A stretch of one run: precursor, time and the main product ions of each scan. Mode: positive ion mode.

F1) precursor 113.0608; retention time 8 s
strong (>30%): 69.035 113.062
medium (5-30%): 56.055 57.040 71.025 71.061 84.079 85.000 85.071

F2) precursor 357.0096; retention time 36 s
strong (>30%): 357.007
medium (5-30%): 59.060 274.898 297.269 297.276 338.965

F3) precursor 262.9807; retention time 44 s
strong (>30%): 262.978 262.984
medium (5-30%): 104.988 104.995 105.000 204.939 204.975

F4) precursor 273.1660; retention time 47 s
strong (>30%): 273.169
medium (5-30%): 59.059 59.063 173.088 184.918 186.088 187.137 213.991 231.128

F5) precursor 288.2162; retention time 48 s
strong (>30%): 271.254 271.258 271.263 271.272 271.277 288.214
medium (5-30%): 85.029 113.135 228.919 229.140

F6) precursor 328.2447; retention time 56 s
strong (>30%): 328.246
medium (5-30%): 59.061 98.992 174.998 251.001 286.128 311.262

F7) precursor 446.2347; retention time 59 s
strong (>30%): 446.236
medium (5-30%): 59.060 59.064 342.013 363.958 430.086

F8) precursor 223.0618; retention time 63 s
strong (>30%): 207.030 223.060
medium (5-30%): 149.020 164.919 177.051 207.022 207.040

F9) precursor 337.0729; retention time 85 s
strong (>30%): 59.062 337.069 337.076

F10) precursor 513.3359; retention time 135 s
strong (>30%): 513.330 513.343
weak (<5%): 184.071 269.126 411.160 450.962 453.209 453.853 454.298 468.880 469.122 469.725 469.875

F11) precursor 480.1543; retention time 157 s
strong (>30%): 223.062 281.049 297.072 297.080 371.101 371.106 463.126 463.147 480.152
medium (5-30%): 355.070 445.124

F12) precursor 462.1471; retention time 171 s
strong (>30%): 429.090 445.115 445.123 445.132 462.152
medium (5-30%): 207.030 429.076 429.081 445.100

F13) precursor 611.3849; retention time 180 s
strong (>30%): 611.376 611.383 611.390
medium (5-30%): 551.377

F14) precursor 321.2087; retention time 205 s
strong (>30%): 321.211
weak (<5%): 59.060 84.081 200.960 237.132 238.911 244.161 248.933 260.958 261.027 262.071 262.982

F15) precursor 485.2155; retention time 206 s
strong (>30%): 485.214
medium (5-30%): 59.065 365.280 367.167 378.892 425.303

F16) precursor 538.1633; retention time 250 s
strong (>30%): 538.164 538.170
medium (5-30%): 281.049 283.047 505.105 505.111 521.126 521.142

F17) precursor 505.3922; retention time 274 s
strong (>30%): 505.388
medium (5-30%): 59.065 496.870 496.876 496.883 497.377

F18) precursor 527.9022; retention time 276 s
strong (>30%): 527.896 527.902 527.909
medium (5-30%): 470.094 519.383 519.390 519.396 519.402
weak (<5%): 519.892

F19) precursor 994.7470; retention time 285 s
strong (>30%): 994.738 994.747
medium (5-30%): 133.084 163.187 904.030 906.747 907.113 914.793 932.484 933.610

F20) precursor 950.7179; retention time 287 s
strong (>30%): 950.708 950.717 950.726
medium (5-30%): 905.695
weak (<5%): 342.333 862.806 868.871 888.573 888.821 890.667 891.435

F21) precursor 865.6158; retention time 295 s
strong (>30%): 865.603 865.611 865.620
weak (<5%): 591.898 805.243 813.398 817.607 821.753 821.842

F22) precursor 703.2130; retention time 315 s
strong (>30%): 703.207 703.215 703.222
medium (5-30%): 371.103 372.094 668.174

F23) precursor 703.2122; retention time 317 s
strong (>30%): 703.204 703.215
medium (5-30%): 371.103 430.081 445.112 446.123 668.171 701.018

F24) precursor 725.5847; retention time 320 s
strong (>30%): 725.578 725.590
medium (5-30%): 59.061

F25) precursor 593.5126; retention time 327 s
strong (>30%): 584.926 593.514

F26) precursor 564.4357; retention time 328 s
strong (>30%): 564.436
weak (<5%): 130.155

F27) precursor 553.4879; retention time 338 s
strong (>30%): 553.486 553.496
medium (5-30%): 536.444 536.464 536.470

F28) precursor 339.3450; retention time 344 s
strong (>30%): 339.342 339.347
medium (5-30%): 59.067 322.321

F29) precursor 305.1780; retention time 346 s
strong (>30%): 113.061 200.167 222.960 222.979

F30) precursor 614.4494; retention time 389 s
strong (>30%): 614.449
medium (5-30%): 415.245

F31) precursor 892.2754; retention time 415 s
strong (>30%): 892.264 892.273 892.281 892.294 892.302
medium (5-30%): 892.024 892.205 892.226 892.235 892.319 892.513 892.547 892.585 892.682
weak (<5%): 892.458

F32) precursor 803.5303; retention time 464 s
strong (>30%): 803.496 803.516 803.532 803.548 803.568 803.580 803.596 803.604 803.612
medium (5-30%): 803.476 803.628 803.648 803.849

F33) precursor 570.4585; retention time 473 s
strong (>30%): 570.450 570.460
medium (5-30%): 371.223 553.426

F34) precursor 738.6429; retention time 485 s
strong (>30%): 738.634 738.641 738.649
medium (5-30%): 184.068

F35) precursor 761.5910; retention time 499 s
strong (>30%): 572.538 572.548 572.562 572.572 761.588 761.596
medium (5-30%): 570.535 744.548 744.560 744.575

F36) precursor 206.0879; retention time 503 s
strong (>30%): 149.021 150.026
medium (5-30%): 146.914 146.919 147.078 149.030 150.018 206.086
weak (<5%): 58.080

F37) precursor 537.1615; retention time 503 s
strong (>30%): 537.159
medium (5-30%): 281.052 282.050 504.097 504.112 520.144 520.153

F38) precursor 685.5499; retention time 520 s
strong (>30%): 570.529 570.542 570.549 685.550
medium (5-30%): 570.518 570.569 668.515 668.529

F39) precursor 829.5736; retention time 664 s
strong (>30%): 771.591 771.603 771.610 771.618 810.576 810.584 810.604 829.568 829.580

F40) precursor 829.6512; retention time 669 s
strong (>30%): 771.579 771.602 771.633 829.649 829.661

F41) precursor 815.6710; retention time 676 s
strong (>30%): 757.593 757.608 757.620 815.668 815.676
medium (5-30%): 757.628 809.602

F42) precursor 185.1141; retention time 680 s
strong (>30%): 185.112 185.118
medium (5-30%): 84.079 84.084 143.121 144.020 144.056
weak (<5%): 58.071 170.112

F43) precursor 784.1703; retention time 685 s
strong (>30%): 184.068 184.078 760.581 775.582

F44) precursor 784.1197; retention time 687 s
strong (>30%): 167.062 184.074 726.558 732.588 760.560 774.581

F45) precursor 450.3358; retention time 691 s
strong (>30%): 450.333 450.339
medium (5-30%): 59.061 59.068
weak (<5%): 59.057 59.080 60.061 60.066 149.025 197.151 214.085 243.095 333.183 377.094 390.209 420.316 433.058 433.187

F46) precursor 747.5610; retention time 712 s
strong (>30%): 747.558 747.566
medium (5-30%): 606.545

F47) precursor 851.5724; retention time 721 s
strong (>30%): 851.561 851.574 851.582
medium (5-30%): 794.622
weak (<5%): 568.348

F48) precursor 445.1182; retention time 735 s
strong (>30%): 59.065 59.070 341.005 341.029 428.368 429.071 429.097 445.118 445.124

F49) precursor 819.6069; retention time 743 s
strong (>30%): 819.596 819.608
weak (<5%): 462.935

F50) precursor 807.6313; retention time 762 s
strong (>30%): 807.623 807.643
weak (<5%): 512.973

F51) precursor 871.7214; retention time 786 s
strong (>30%): 813.639 813.651 813.664 813.672 813.684 871.711 871.728

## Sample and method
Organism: Homo sapiens
Preparation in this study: Plasma lipid extraction; UPLC (ACQUITY H-Class) coupled to TripleTOF 5600 mass spectrometer.
Run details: clinical group: cervical intraepithelial neoplasia grade 2/3; material: plasma
Study: Comparable plasma lipid changes in patients with high-grade cervical intraepithelial neoplasia and patients with cervical cancer
